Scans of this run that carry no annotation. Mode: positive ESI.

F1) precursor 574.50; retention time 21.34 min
(279.2326, 30), (371.2294, 14), (517.3880, 21), (519.4053, 21)
(535.4017, 12), (537.4147, 17), (550.6296, 61), (551.3694, 41)
(551.6320, 31), (552.3864, 27), (553.3261, 22), (553.4084, 21)
(555.3475, 44), (556.3482, 17), (557.3671, 97), (557.4562, 12)
(558.3697, 40), (559.3845, 100), (559.4686, 32), (560.3904, 46)
(560.4783, 17), (561.3998, 34), (561.4822, 21), (562.4047, 19)
(563.3375, 28), (563.4302, 15), (564.3426, 15), (564.4221, 13)
(565.3486, 13), (567.2827, 20), (569.3061, 21), (569.4257, 15)
(570.4541, 32), (571.3322, 19), (571.4437, 19)

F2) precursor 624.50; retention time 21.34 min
(184.0730, 54), (279.2343, 27), (355.0727, 53), (356.0677, 30)
(437.2176, 33), (511.2869, 45), (573.4465, 39), (585.3691, 32)
(589.4553, 25), (591.4547, 28), (601.3876, 44), (602.3998, 37)
(603.4158, 71), (604.4100, 27), (605.4400, 50), (606.4450, 42)
(607.3525, 47), (607.4531, 44), (608.4533, 23), (609.4671, 35)
(610.1860, 100), (611.1846, 59), (611.3573, 31), (612.1818, 40)
(613.1860, 24), (613.3528, 36), (613.4276, 43), (614.4799, 70)
(615.3508, 25), (615.4428, 79), (616.4409, 44), (617.4418, 92)
(618.4568, 28), (619.4813, 98), (620.4757, 62), (621.4105, 56)

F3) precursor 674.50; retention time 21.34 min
(184.0743, 100), (309.2818, 7), (429.0976, 5), (642.4781, 5)
(647.3589, 25), (648.3618, 11), (650.4484, 9), (651.2817, 8)
(651.4376, 20), (652.4236, 9), (653.4102, 12), (654.4274, 5)
(655.4083, 12), (657.4295, 25), (658.4872, 27), (659.3931, 10)
(659.4451, 5), (659.5164, 7), (660.4125, 10), (661.4238, 20)
(662.4204, 9), (663.4341, 32), (664.4114, 25), (665.4133, 27)
(666.4155, 7), (667.3825, 7), (667.4546, 5), (668.4525, 8)
(669.4247, 10), (671.4026, 12)

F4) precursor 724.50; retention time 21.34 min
(184.0727, 77), (185.0763, 8), (664.4626, 6), (680.4434, 13)
(681.4467, 7), (682.4484, 4), (701.5571, 100), (702.5601, 60)
(703.5597, 26), (704.5612, 8), (713.5018, 10), (717.4888, 4)

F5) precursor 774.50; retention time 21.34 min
(184.0718, 31), (309.2759, 19), (750.5458, 12), (751.4831, 9)
(752.4736, 9), (753.3580, 12), (754.4647, 13), (755.4691, 18)
(756.5258, 17), (757.5421, 13), (758.2095, 18), (758.4248, 12)
(758.5659, 19), (759.2236, 15), (759.5322, 16), (760.2146, 18)
(760.5140, 42), (761.0035, 15), (761.5402, 22), (762.5284, 17)
(764.5562, 10), (765.5427, 13), (766.5047, 9), (767.4897, 28)
(768.4852, 16), (769.4854, 10), (769.5590, 9), (770.5194, 25)
(771.5202, 10), (772.5760, 100)

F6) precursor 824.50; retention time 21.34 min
(184.0719, 53), (309.2786, 29), (549.4966, 23), (739.5145, 40)
(740.5187, 24), (801.5745, 27), (802.5383, 23), (803.5847, 30)
(804.4695, 25), (804.5247, 29), (805.5588, 34), (807.5259, 24)
(808.5630, 40), (809.5031, 21), (810.5771, 29), (811.5168, 100)
(812.5762, 32), (813.5445, 78), (814.5684, 54), (815.5161, 39)
(815.6666, 63), (816.4611, 24), (816.5693, 33), (816.6942, 27)
(817.5160, 26), (817.5940, 36), (817.6795, 22), (819.4940, 39)
(819.6156, 28), (820.5518, 47), (822.5526, 42)

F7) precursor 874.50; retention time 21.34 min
(575.5027, 27), (576.4974, 14), (599.5031, 100), (600.5089, 34)
(627.5345, 15), (739.5261, 15), (850.5750, 12), (851.5451, 28)
(852.5297, 13), (852.5830, 12), (853.4918, 15), (854.5481, 21)
(855.4603, 12), (855.5834, 19), (856.6216, 16), (857.4281, 13)
(857.5490, 16), (858.5032, 16), (859.5523, 49), (860.5564, 15)
(860.6273, 18), (861.5020, 15), (861.5759, 16), (863.5449, 26)
(864.6406, 21), (865.5118, 16), (866.2601, 14), (866.6397, 13)
(867.1111, 13), (867.5512, 20), (868.5657, 24), (869.5361, 16)
(869.6084, 12), (870.5858, 22), (871.5616, 21), (872.5660, 26)

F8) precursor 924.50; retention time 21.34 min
(493.3347, 35), (503.3237, 36), (515.3585, 40), (529.3201, 36)
(625.5181, 49), (627.5352, 48), (739.5079, 38), (885.5303, 33)
(900.5516, 33), (901.5377, 69), (902.5452, 71), (902.6456, 52)
(903.4468, 50), (903.6474, 39), (905.4731, 46), (905.5909, 56)
(905.9194, 40), (907.2756, 66), (907.5266, 100), (908.5269, 56)
(908.6335, 48), (909.5574, 73), (911.4329, 42), (911.5870, 61)
(912.6150, 46), (913.4949, 68), (914.5405, 75), (915.0206, 36)
(915.4411, 41), (916.4207, 37), (917.4418, 37), (917.5790, 61)
(918.5074, 49), (919.4910, 80), (921.5202, 36), (922.0421, 55)

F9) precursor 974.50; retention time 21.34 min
(475.3380, 52), (477.3247, 55), (487.3458, 54), (493.3421, 52)
(503.3123, 78), (505.3353, 51), (507.3351, 68), (509.3853, 66)
(511.2893, 57), (513.3575, 47), (515.3716, 54), (525.3085, 67)
(525.3577, 47), (527.3089, 69), (529.3327, 60), (531.3577, 71)
(548.3102, 52), (551.3121, 52), (579.3452, 46), (739.5021, 45)
(950.5945, 46), (951.5516, 97), (952.5965, 78), (953.6100, 95)
(954.1151, 44), (956.6631, 68), (957.6519, 100), (961.4708, 59)
(961.6138, 54), (963.4627, 44), (963.5880, 76), (965.5842, 78)
(968.4164, 76), (969.6207, 44), (970.7405, 54)

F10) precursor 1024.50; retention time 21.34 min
(513.3149, 47), (529.3292, 68), (541.2774, 44), (547.3434, 67)
(551.3286, 55), (555.3573, 58), (563.3015, 76), (567.2859, 96)
(569.3074, 46), (575.3783, 44), (739.5201, 93), (1002.6200, 50)
(1003.5543, 61), (1003.7162, 95), (1004.6733, 52), (1005.7032, 52)
(1006.6575, 84), (1007.5159, 56), (1007.6232, 100), (1008.6202, 54)
(1009.3199, 48), (1010.5338, 54), (1011.6115, 93), (1012.5978, 44)
(1012.6853, 46), (1013.7063, 54), (1015.1520, 52), (1015.6426, 59)
(1016.6430, 92), (1017.6802, 65), (1018.6727, 68), (1018.7307, 55)
(1019.6264, 57), (1019.8174, 44), (1020.6204, 68), (1022.6718, 61)

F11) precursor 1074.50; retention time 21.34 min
(519.3995, 49), (547.3458, 70), (563.3167, 44), (567.2988, 70)
(569.2968, 69), (575.3666, 48), (581.3607, 40), (595.3115, 67)
(597.3633, 55), (599.3787, 44), (611.3314, 40), (613.3350, 73)
(619.3876, 59), (740.5406, 67), (1051.6396, 87), (1052.5740, 70)
(1053.6466, 84), (1055.6482, 100), (1056.6255, 74), (1056.8623, 54)
(1057.6733, 91), (1058.7705, 39), (1059.5151, 39), (1059.6334, 67)
(1059.9012, 52), (1061.5552, 39), (1064.7511, 39), (1065.5676, 54)
(1065.6902, 39), (1066.7175, 44), (1067.6278, 44), (1068.6422, 76)
(1068.7448, 61), (1069.6154, 39), (1071.4913, 39), (1071.7023, 39)

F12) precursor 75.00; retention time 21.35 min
(53.0008, 15), (53.0365, 7), (59.0495, 100), (60.0501, 8)
(61.0275, 8), (69.0431, 22), (70.0642, 6), (72.0807, 4)

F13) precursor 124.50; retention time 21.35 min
(55.0543, 16), (57.0698, 10), (58.0277, 9), (58.0647, 43)
(59.0496, 100), (59.0717, 12), (60.0469, 12), (65.0390, 57)
(67.0534, 8), (69.0706, 8), (70.0657, 10), (72.0808, 35)
(73.0653, 42), (77.0377, 27), (79.0555, 22), (81.0680, 8)
(86.0607, 9), (91.0551, 20), (92.0523, 8), (93.0339, 9)
(93.0584, 20), (95.0911, 8), (97.0647, 11), (100.0755, 14)
(105.0700, 11), (106.0657, 11), (107.0725, 12), (108.0814, 20)
(109.0107, 10), (114.0942, 21), (116.0645, 10), (118.0875, 80)
(119.0890, 12), (121.0299, 40), (121.0864, 15), (122.0966, 27)

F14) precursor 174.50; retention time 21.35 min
(55.0544, 10), (57.0707, 8), (59.0499, 9), (73.0647, 15)
(77.0379, 10), (102.0901, 12), (107.0770, 8), (115.0514, 8)
(118.0857, 8), (120.0788, 10), (121.0262, 12), (121.0892, 7)
(130.0662, 12), (131.0797, 8), (133.0653, 10), (133.1023, 8)
(135.0419, 10), (135.1010, 19), (136.0480, 10), (143.0799, 7)
(149.0228, 41), (149.1218, 8), (151.1177, 7), (152.1159, 8)
(153.0663, 12), (156.0817, 17), (158.1001, 13), (158.1540, 100)
(159.1537, 18), (160.0921, 9), (162.1200, 15), (163.0405, 22)
(163.1228, 12), (164.0450, 9), (170.0994, 14), (172.1082, 11)

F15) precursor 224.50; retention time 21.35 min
(55.0539, 11), (67.0537, 16), (81.0686, 12), (91.0534, 11)
(93.0681, 16), (95.0837, 12), (105.0681, 12), (117.0707, 12)
(119.0842, 16), (121.0996, 11), (129.0674, 13), (131.0817, 13)
(133.0988, 13), (135.1166, 14), (145.0997, 17), (149.0223, 84)
(155.0720, 12), (158.0238, 11), (159.0647, 23), (161.0962, 17)
(163.1470, 10), (171.1089, 11), (173.0804, 13), (177.0546, 12)
(177.1248, 14), (195.1295, 15), (203.1415, 16), (204.1442, 13)
(205.1568, 100), (206.1602, 12), (207.1691, 17), (209.1506, 14)
(217.1073, 21), (219.1711, 12), (220.1790, 32), (221.1528, 14)

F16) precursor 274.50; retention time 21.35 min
(149.0219, 100), (150.0244, 8), (205.0843, 7), (256.2652, 10)
(270.2798, 5)

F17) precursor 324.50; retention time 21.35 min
(69.0697, 21), (89.0613, 28), (91.0532, 24), (95.0853, 24)
(98.9833, 36), (112.8966, 29), (119.0849, 23), (121.1007, 35)
(133.0977, 30), (135.1159, 25), (147.0790, 32), (151.0992, 100)
(163.0789, 25), (183.1072, 23), (197.9265, 21), (199.1647, 37)
(249.1868, 28), (273.2244, 23), (281.2424, 27), (283.2668, 23)
(287.2213, 29), (289.2775, 26), (291.2429, 26), (300.2558, 21)
(301.1461, 32), (301.2219, 33), (304.3050, 74), (305.3025, 26)
(307.2508, 26), (309.2522, 43), (311.1874, 22), (311.2390, 26)
(312.3623, 21), (317.1189, 57), (319.2821, 28), (321.3064, 40)

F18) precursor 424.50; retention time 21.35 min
(89.0602, 16), (129.0183, 15), (133.0872, 43), (177.1142, 14)
(185.0805, 20), (207.2089, 16), (225.1859, 14), (239.1488, 100)
(267.2295, 19), (279.2327, 24), (361.3102, 16), (373.3100, 15)
(375.3218, 16), (377.3395, 31), (383.2936, 16), (385.3086, 49)
(386.3130, 17), (387.3184, 33), (389.3091, 18), (391.3166, 20)
(397.3064, 15), (401.3093, 16), (403.3241, 66), (404.3278, 26)
(405.1617, 18), (405.3316, 58), (409.3117, 14), (411.3217, 19)
(413.3303, 16), (415.2851, 48), (415.3547, 20), (416.2890, 15)
(417.3546, 19), (419.3165, 34), (421.3376, 85), (422.3428, 24)

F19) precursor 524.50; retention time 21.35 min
(277.2137, 20), (281.0490, 34), (327.2008, 29), (391.2867, 25)
(405.2975, 20), (457.3654, 29), (465.3724, 24), (467.3827, 27)
(473.3614, 33), (475.3776, 43), (483.3821, 24), (485.3962, 32)
(487.3831, 21), (491.3707, 29), (493.3846, 30), (499.3724, 23)
(501.3896, 100), (502.3941, 42), (503.3228, 77), (503.4036, 67)
(504.3288, 31), (504.4110, 37), (505.3271, 69), (506.3326, 32)
(507.3419, 62), (508.3572, 28), (509.3793, 90), (510.3863, 30)
(513.3525, 81), (514.3574, 28), (515.3673, 69), (516.3746, 25)
(517.3840, 49), (519.3997, 61), (520.4045, 36), (521.4157, 31)

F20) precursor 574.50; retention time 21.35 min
(279.2303, 25), (371.2223, 13), (517.3879, 16), (519.3998, 18)
(535.3945, 15), (537.4095, 18), (550.6253, 56), (551.3662, 43)
(551.6287, 28), (552.3787, 19), (553.3273, 19), (553.4077, 16)
(555.3435, 44), (556.3503, 16), (557.3632, 94), (558.3638, 35)
(559.3813, 100), (559.4631, 32), (560.3878, 35), (560.4684, 20)
(561.3956, 33), (561.4781, 22), (562.4057, 26), (563.3281, 31)
(563.4197, 17), (565.3263, 13), (567.2824, 22), (569.3030, 20)
(569.4188, 12), (570.4525, 28), (571.3312, 25), (571.4308, 19)
(572.3365, 11)

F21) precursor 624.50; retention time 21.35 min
(184.0745, 43), (355.0711, 55), (437.2210, 26), (511.2905, 27)
(573.4539, 22), (591.4594, 21), (601.3815, 38), (601.4702, 34)
(602.3891, 28), (603.4144, 62), (605.4274, 68), (606.4388, 57)
(607.3412, 46), (607.4385, 57), (609.3558, 26), (609.4574, 46)
(610.1851, 80), (611.1851, 51), (611.3462, 57), (612.1801, 38)
(613.1797, 20), (613.3229, 47), (613.4372, 35), (614.4792, 59)
(615.3434, 26), (615.4402, 69), (616.3834, 23), (616.4517, 30)
(617.3731, 33), (617.4538, 68), (618.4567, 49), (619.4781, 100)
(620.4794, 43), (621.4158, 37)

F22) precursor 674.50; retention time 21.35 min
(184.0718, 100), (309.2773, 6), (429.0905, 6), (598.3583, 5)
(641.4742, 6), (647.3569, 21), (648.3590, 13), (650.4429, 15)
(651.4448, 21), (652.4392, 13), (653.4007, 14), (654.4204, 6)
(655.3946, 16), (656.4336, 10), (657.4325, 36), (658.5021, 23)
(659.4033, 18), (659.5099, 7), (660.4216, 10), (661.4080, 21)
(662.4189, 9), (663.4224, 25), (664.3753, 11), (664.4422, 12)
(665.4189, 18), (666.4344, 9), (667.4230, 17), (669.4075, 14)
(670.4378, 8), (671.4068, 14), (672.4618, 8)

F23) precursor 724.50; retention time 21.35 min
(184.0722, 79), (185.0758, 7), (664.4689, 6), (680.4412, 14)
(681.4446, 7), (701.5552, 100), (702.5594, 63), (703.5634, 24)
(704.5649, 7), (713.4921, 9), (714.4947, 5), (715.4305, 4)

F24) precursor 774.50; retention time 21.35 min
(184.0706, 25), (309.2792, 9), (723.5392, 10), (751.4185, 9)
(751.5643, 9), (752.4917, 11), (753.5657, 11), (754.4845, 10)
(755.5408, 10), (756.5066, 16), (757.5197, 15), (758.2123, 12)
(758.5546, 21), (759.2167, 9), (759.4124, 9), (759.5613, 10)
(760.2160, 14), (760.5167, 13), (760.5845, 9), (761.4976, 12)
(761.5732, 22), (762.5387, 11), (763.4466, 12), (766.5192, 12)
(767.3807, 10), (767.4837, 31), (768.4989, 17), (769.4802, 15)
(770.5242, 20), (771.5345, 20), (772.5731, 100)

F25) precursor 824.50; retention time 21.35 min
(184.0720, 63), (549.4933, 44), (551.5212, 32), (552.5322, 46)
(566.5323, 37), (739.5174, 36), (800.5742, 48), (801.4686, 39)
(801.5800, 35), (802.5883, 51), (803.5806, 33), (804.5467, 100)
(805.0355, 34), (805.5403, 74), (806.5757, 57), (808.5284, 50)
(810.5585, 77), (811.5165, 71), (812.5370, 70), (813.4385, 61)
(813.5203, 47), (814.5637, 95), (815.0576, 48), (815.4836, 37)
(815.6895, 49), (816.4983, 35), (817.4811, 33), (817.5538, 41)
(818.5943, 51), (819.5690, 53), (821.5909, 36)

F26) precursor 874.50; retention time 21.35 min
(575.5008, 17), (599.5072, 100), (600.5070, 46), (601.5201, 23)
(603.5248, 15), (623.5085, 21), (680.4619, 16), (739.5215, 27)
(850.4881, 16), (851.5501, 27), (851.6430, 14), (852.6112, 23)
(853.5705, 42), (853.6555, 17), (854.5579, 16), (855.5670, 38)
(856.5677, 28), (857.5840, 19), (857.6541, 18), (858.5435, 15)
(859.5552, 44), (860.5393, 21), (860.6127, 14), (861.5226, 24)
(862.5481, 28), (863.5356, 15), (863.6371, 14), (864.5323, 24)
(865.5255, 19), (866.5514, 23), (867.5721, 14), (869.5588, 25)
(870.5686, 26), (871.5832, 30), (872.5673, 28)

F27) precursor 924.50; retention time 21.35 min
(471.2449, 36), (487.3413, 37), (493.3659, 36), (503.3317, 46)
(505.3270, 42), (529.3417, 52), (625.5192, 99), (627.5396, 73)
(900.5293, 39), (901.5273, 78), (902.6058, 94), (903.5763, 43)
(905.5328, 58), (905.6343, 51), (906.2827, 43), (907.5150, 49)
(909.5473, 59), (909.6039, 50), (912.5018, 37), (912.6211, 37)
(913.5645, 49), (915.4248, 57), (915.5486, 57), (917.6207, 60)
(918.5892, 51), (919.4714, 100), (919.5922, 57), (920.6801, 41)
(921.5109, 79), (921.9915, 39), (922.5013, 51)

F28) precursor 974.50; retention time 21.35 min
(489.3550, 42), (493.3427, 42), (503.3100, 87), (505.3230, 63)
(509.3837, 56), (513.3493, 42), (519.2573, 45), (525.3547, 43)
(527.3079, 82), (529.3240, 100), (531.3442, 96), (533.3568, 52)
(541.3970, 45), (545.3010, 55), (547.2614, 50), (547.3368, 53)
(551.3148, 41), (557.3596, 43), (559.3821, 47), (569.3088, 54)
(950.6384, 41), (952.6367, 47), (953.5660, 40), (953.6559, 56)
(956.4993, 42), (957.6282, 63), (960.5085, 78), (961.5334, 46)
(963.4910, 42), (963.5602, 49), (964.5745, 65), (964.7097, 51)
(966.6763, 44), (967.5936, 63), (968.5799, 42), (972.6594, 58)

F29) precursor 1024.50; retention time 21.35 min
(491.3585, 46), (505.3272, 50), (523.3035, 42), (525.3488, 52)
(527.2857, 52), (531.3442, 61), (541.3913, 46), (543.2733, 73)
(547.3389, 63), (553.3348, 43), (555.3486, 43), (557.3570, 64)
(559.3936, 70), (563.3079, 70), (567.2866, 56), (569.2894, 66)
(573.3504, 50), (579.3378, 56), (739.5103, 79), (1003.6096, 78)
(1004.6100, 50), (1006.6202, 41), (1007.6533, 49), (1008.6592, 43)
(1009.5328, 74), (1010.4030, 43), (1010.6063, 49), (1011.6733, 57)
(1014.6641, 47), (1015.6813, 100), (1017.6934, 79), (1019.5707, 57)
(1019.6801, 41), (1020.6428, 78), (1021.6772, 51), (1022.5683, 47)

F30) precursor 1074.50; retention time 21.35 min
(559.4084, 33), (565.2963, 38), (569.3121, 37), (573.3664, 35)
(575.3629, 33), (583.2579, 33), (591.3547, 44), (595.3264, 38)
(597.3582, 34), (598.3557, 35), (611.2954, 34), (613.3184, 44)
(739.5317, 42), (1050.5525, 31), (1050.7386, 39), (1052.5327, 46)
(1053.6677, 46), (1055.4055, 34), (1055.6941, 40), (1056.7646, 50)
(1057.6405, 38), (1058.6587, 51), (1059.5298, 54), (1060.5073, 43)
(1060.7357, 54), (1061.6953, 55), (1063.4731, 38), (1063.6855, 100)
(1065.6292, 32), (1067.4463, 47), (1069.6355, 79), (1070.6959, 32)
(1071.3625, 60), (1071.7177, 37), (1072.6086, 33)

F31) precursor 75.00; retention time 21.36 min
(51.0235, 6), (53.0015, 12), (53.0397, 6), (55.0545, 7)
(59.0490, 100), (60.0458, 10), (60.0797, 6), (61.0299, 13)
(67.0497, 4), (69.0444, 13), (70.0645, 6)

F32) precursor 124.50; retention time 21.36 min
(53.0377, 8), (55.0539, 14), (57.0338, 8), (58.0662, 30)
(59.0496, 100), (59.0713, 16), (60.0501, 11), (61.0279, 7)
(65.0389, 45), (66.0438, 10), (67.0542, 11), (69.0704, 14)
(70.0668, 14), (72.0810, 22), (73.0649, 48), (77.0382, 21)
(79.0542, 18), (80.0492, 9), (81.0686, 12), (89.0589, 14)
(91.0556, 16), (93.0564, 22), (95.0526, 8), (100.0759, 22)
(103.0593, 11), (106.0648, 24), (107.0750, 13), (108.0795, 25)
(109.0151, 7), (114.0920, 15), (118.0867, 68), (119.0865, 10)
(120.0834, 13), (121.0282, 21), (121.0918, 12), (122.0964, 27)

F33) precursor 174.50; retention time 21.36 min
(55.0539, 8), (57.0687, 8), (65.0392, 7), (73.0641, 14)
(89.0579, 9), (91.0551, 8), (102.0888, 17), (105.0678, 8)
(109.1010, 9), (115.0573, 11), (117.0597, 16), (121.0285, 12)
(130.0666, 12), (133.0665, 8), (135.0447, 11), (135.1055, 13)
(137.0973, 10), (141.0692, 9), (143.0783, 10), (145.0798, 14)
(149.0229, 48), (150.0259, 9), (152.1446, 9), (155.0717, 8)
(156.0846, 12), (157.0872, 10), (158.0967, 13), (158.1540, 100)
(159.1556, 15), (161.1140, 8), (162.1163, 14), (163.0389, 14)
(163.1223, 14), (170.0959, 13), (171.1487, 7), (172.1005, 10)

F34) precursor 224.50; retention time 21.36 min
(55.0524, 14), (57.0691, 12), (67.0524, 14), (69.0683, 15)
(77.0355, 16), (79.0529, 11), (81.0677, 16), (91.0518, 19)
(93.0684, 15), (95.0829, 12), (105.0670, 18), (107.0809, 16)
(109.0983, 13), (119.0844, 20), (121.0278, 11), (121.0996, 17)
(129.0650, 15), (131.0851, 12), (133.0989, 19), (145.1012, 18)
(149.0226, 95), (159.0644, 17), (161.1299, 15), (163.1467, 15)
(177.0523, 11), (177.1273, 13), (189.1596, 11), (203.1389, 18)
(205.1587, 100), (206.1600, 18), (207.1761, 17), (208.1738, 11)
(214.0877, 11), (217.1084, 16), (219.1748, 21), (220.1835, 43)

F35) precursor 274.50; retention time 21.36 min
(149.0229, 100), (150.0254, 11), (205.0860, 6), (256.2680, 13)
(270.2784, 4)

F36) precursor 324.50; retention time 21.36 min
(57.0682, 27), (69.0698, 34), (89.0595, 31), (91.0545, 30)
(95.0845, 32), (111.1140, 58), (112.8954, 32), (119.0859, 28)
(121.1008, 39), (133.0977, 32), (135.1164, 29), (145.1018, 27)
(147.0793, 48), (149.1293, 32), (151.0972, 84), (223.1421, 27)
(249.1857, 29), (253.2120, 27), (281.2297, 30), (291.2332, 33)
(295.2459, 35), (301.1388, 44), (301.2163, 32), (303.3060, 37)
(304.2974, 100), (305.2317, 28), (307.2379, 35), (309.2429, 73)
(311.2430, 38), (312.3293, 28), (313.2323, 38), (317.1171, 38)
(318.2462, 28), (319.2770, 52), (321.2454, 31), (321.3213, 39)

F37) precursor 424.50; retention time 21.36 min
(89.0607, 14), (129.0180, 15), (133.0872, 39), (177.1132, 13)
(185.0801, 18), (207.2108, 17), (239.1471, 100), (259.1544, 17)
(267.2295, 18), (329.1568, 14), (359.2979, 15), (361.3061, 27)
(375.3249, 14), (377.3388, 21), (383.2945, 23), (385.3086, 56)
(387.3250, 35), (389.3186, 14), (397.3226, 14), (401.3253, 37)
(403.3204, 57), (404.3232, 20), (405.1594, 23), (405.3325, 55)
(406.3297, 15), (407.3235, 19), (409.3082, 33), (411.3244, 15)
(413.3450, 21), (415.2814, 36), (415.3455, 30), (417.2954, 13)
(417.3434, 21), (419.3213, 29), (421.3412, 80), (422.3438, 25)

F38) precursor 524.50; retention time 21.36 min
(277.2145, 23), (281.0496, 30), (327.1996, 27), (405.2977, 22)
(457.3651, 30), (465.3709, 23), (467.3835, 25), (473.3590, 38)
(475.3785, 41), (483.3809, 25), (485.3929, 33), (491.3692, 33)
(493.3853, 32), (499.3788, 24), (501.3922, 100), (502.3964, 44)
(503.3212, 91), (503.4030, 65), (504.3246, 26), (504.4120, 38)
(505.3286, 81), (506.3296, 32), (507.3496, 56), (508.3517, 25)
(509.3768, 90), (510.3805, 43), (513.3543, 79), (514.3585, 30)
(515.3685, 67), (517.3842, 55), (518.3865, 21), (519.4017, 59)
(520.4057, 25), (521.3229, 21), (521.4081, 27)

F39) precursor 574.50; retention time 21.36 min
(279.2307, 26), (501.3841, 13), (517.3843, 22), (519.4033, 22)
(520.4053, 10), (535.3943, 11), (537.4094, 18), (550.6297, 54)
(551.3719, 36), (551.6346, 23), (552.3903, 23), (553.3350, 16)
(553.4152, 13), (555.3458, 41), (555.4317, 9), (556.3483, 17)
(557.3640, 92), (558.3631, 34), (559.3835, 100), (559.4686, 26)
(560.3883, 56), (561.4006, 38), (561.4805, 17), (562.3907, 23)
(563.3286, 27), (563.4245, 14), (564.3333, 10), (565.3679, 14)
(567.2847, 20), (569.3032, 22), (570.4561, 23), (571.3381, 27)
(571.4431, 17), (572.3435, 13)

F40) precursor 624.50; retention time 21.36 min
(184.0737, 54), (355.0713, 64), (356.0717, 25), (511.2855, 30)
(573.4487, 29), (589.4420, 38), (591.4645, 29), (601.3936, 56)
(602.3987, 36), (603.4187, 69), (603.4942, 26), (604.4338, 38)
(605.4269, 69), (606.4394, 56), (607.3566, 32), (607.4484, 54)
(609.4586, 45), (610.1829, 83), (611.1840, 54), (611.3467, 81)
(612.1844, 37), (613.1859, 31), (613.3309, 43), (613.4361, 47)
(614.4736, 56), (615.3404, 31), (615.4423, 84), (616.4330, 51)
(617.3734, 40), (617.4594, 73), (618.4554, 38), (619.3708, 43)
(619.4800, 100), (620.4817, 47), (621.4149, 78), (622.4271, 31)

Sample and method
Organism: Homo sapiens
MS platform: TripleTOF 5600+
Clinical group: NASH with hepatocellular carcinoma
Material: serum
Method: SWATH positive mode
Title: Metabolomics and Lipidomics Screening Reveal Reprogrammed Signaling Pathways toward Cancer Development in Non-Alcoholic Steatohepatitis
